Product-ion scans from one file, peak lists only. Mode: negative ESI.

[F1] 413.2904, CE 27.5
59.0137=100

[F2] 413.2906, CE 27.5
59.0138=100

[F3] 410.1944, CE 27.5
61.9882=100

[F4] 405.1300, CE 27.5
61.9883=100 96.9601=6

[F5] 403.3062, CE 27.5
59.0138=100 61.9883=6

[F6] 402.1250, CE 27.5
59.0138=4 61.9883=100 87.0087=5 96.9601=8
266.0744=7

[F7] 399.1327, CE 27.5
59.0138=5 63.9623=4 72.9931=4 73.9831=4
74.9909=91 96.9599=5 135.9836=6 136.9914=100
399.1362=12

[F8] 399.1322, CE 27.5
59.0137=7 71.0137=3 79.9572=4 80.9651=2
95.9523=2 96.9600=76 195.0664=11 241.0019=3
399.1328=100

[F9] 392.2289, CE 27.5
59.0138=5 61.9883=100 96.9601=4

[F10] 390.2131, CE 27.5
61.9883=100

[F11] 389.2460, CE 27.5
59.0136=100 89.0246=36 130.0873=62 251.9617=28

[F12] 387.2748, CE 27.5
59.0137=100

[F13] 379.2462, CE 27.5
59.0138=19 155.1072=4 171.1025=5 279.2325=9
297.2432=100 298.2467=11 379.2461=30

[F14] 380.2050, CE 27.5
61.9883=100 78.9590=4 152.9959=5 295.1912=5
380.2036=9

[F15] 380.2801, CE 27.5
59.0137=100

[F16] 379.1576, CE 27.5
99.9258=76 100.9259=6 100.9334=3 115.9207=37
116.9285=100 117.9288=7 347.2578=3 375.1254=3
379.1577=76

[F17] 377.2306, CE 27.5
59.0137=29 171.1025=30 277.2169=32 278.2197=4
295.2274=100 296.2307=11 317.2095=8 377.2306=37

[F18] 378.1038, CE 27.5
61.9882=100

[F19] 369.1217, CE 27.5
96.9600=100 256.9970=6 369.1219=54

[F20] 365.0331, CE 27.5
123.0087=8 124.0166=8 149.9957=8 151.0036=9
152.0114=4 178.9984=8 224.0472=3 270.0530=24
285.0765=100 286.0799=11 365.0326=6

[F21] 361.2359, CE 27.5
59.0138=19 279.2326=100 280.2360=12 361.2357=22

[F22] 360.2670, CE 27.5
59.0137=28 277.2154=10 278.2204=100 279.2255=7

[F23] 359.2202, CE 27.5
59.0138=21 277.2170=100 278.2205=11 359.2198=22

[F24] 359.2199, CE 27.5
59.0137=22 69.9019=3 277.2168=100 278.2199=10
359.2200=22

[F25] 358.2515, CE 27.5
59.0138=100 61.9883=40 98.9191=33 337.2932=38

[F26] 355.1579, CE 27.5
99.9258=57 100.9259=4 115.9207=31 116.9285=100
117.9286=5 199.0067=5 355.1576=75

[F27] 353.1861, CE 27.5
59.0137=5 61.9881=1 171.1023=15 191.0559=4
196.9997=1 277.2171=15 278.2208=1 295.2281=19
296.2312=3 317.2115=1 353.1858=100

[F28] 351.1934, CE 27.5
59.0137=16 75.0087=11 253.2169=100 254.2200=9

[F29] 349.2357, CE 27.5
59.0138=21 267.2326=100 268.2364=11 349.2355=29

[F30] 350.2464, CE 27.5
59.0137=100 89.8687=15 96.9600=26 96.9758=15
154.8870=16 186.9553=19 192.9588=34 285.2312=16
313.2365=47 314.2404=42

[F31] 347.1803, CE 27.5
59.0138=100 61.9882=20 291.1945=17 309.2068=46

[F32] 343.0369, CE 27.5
59.0137=81 157.0354=7 201.0253=100 202.0270=10
343.0366=3

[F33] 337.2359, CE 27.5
59.0137=23 96.9601=16 112.9855=4 255.2328=100
256.2363=11 299.2587=4 337.2368=19

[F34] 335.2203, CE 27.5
59.0138=18 253.2171=100 254.2205=11 335.2201=23

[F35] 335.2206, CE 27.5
59.0138=19 253.2170=100 254.2203=10 335.2201=22

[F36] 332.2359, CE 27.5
71.0138=32 193.0246=27 214.1509=25 250.1443=100

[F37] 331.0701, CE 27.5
59.0138=3 96.9601=73 125.0244=4 130.0872=2
153.0193=6 168.0068=3 168.0430=3 267.0976=2
314.1349=2 331.0699=100

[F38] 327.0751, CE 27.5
96.9601=100 256.9972=7 327.0752=70

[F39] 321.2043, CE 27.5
59.0137=25 239.2014=100 240.2048=8 321.2044=19

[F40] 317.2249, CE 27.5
61.9880=100 67.0699=65 163.0913=46 170.1842=49

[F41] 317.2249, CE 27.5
61.9880=100 67.0699=65 163.0913=46 170.1842=49

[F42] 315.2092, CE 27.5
51.3497=23 64.1882=27 67.3234=26 69.8122=100
76.3875=28 107.0290=26 278.5046=25

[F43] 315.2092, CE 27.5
51.3497=23 64.1882=27 67.3234=26 69.8122=100
76.3875=28 107.0290=26 278.5046=25

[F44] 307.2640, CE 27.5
59.0135=1 61.9881=1 135.0455=1 307.2639=100

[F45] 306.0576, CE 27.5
61.9883=100

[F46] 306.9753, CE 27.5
61.9882=100 163.9862=3 164.9637=48 206.9742=18
306.9733=16

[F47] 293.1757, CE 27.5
71.0138=8 177.0917=4 192.1154=7 205.1232=7
220.1466=46 221.1543=100 222.1579=8 236.1050=68
237.1087=5 293.1758=11

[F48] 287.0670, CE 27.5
59.0137=1 96.9600=3 143.0688=1 154.0094=5
157.0768=2 173.0349=5 183.0559=13 184.0197=17
186.0532=2 189.0188=3 199.0431=17 205.0700=1
207.0302=3 215.0460=34 216.0495=2 225.0664=1
243.0769=5 287.0670=100

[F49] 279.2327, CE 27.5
69.7128=1 69.7168=1 261.2213=1 272.6952=1
279.2326=100

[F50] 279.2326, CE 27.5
70.3751=1 279.2325=100

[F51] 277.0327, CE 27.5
78.9590=40 96.9696=100

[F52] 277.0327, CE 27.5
78.9590=40 96.9696=100

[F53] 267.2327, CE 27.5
59.0137=1 267.2326=100

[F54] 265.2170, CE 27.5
59.0137=2 70.0180=3 72.9819=1 79.0512=1
96.9600=4 215.9577=1 265.2168=100

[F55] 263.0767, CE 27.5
59.0137=100 135.0451=10

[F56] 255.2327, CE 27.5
69.6208=2 255.2326=100

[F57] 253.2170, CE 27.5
59.0137=1 69.5757=1 253.2170=100

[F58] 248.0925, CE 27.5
135.0451=100 248.0924=12

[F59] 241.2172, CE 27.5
61.9882=1 241.2171=100

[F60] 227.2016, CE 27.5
183.1386=1 227.2015=100

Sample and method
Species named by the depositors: Bassia scoparia
Instrument: Q Exactive
Dataset: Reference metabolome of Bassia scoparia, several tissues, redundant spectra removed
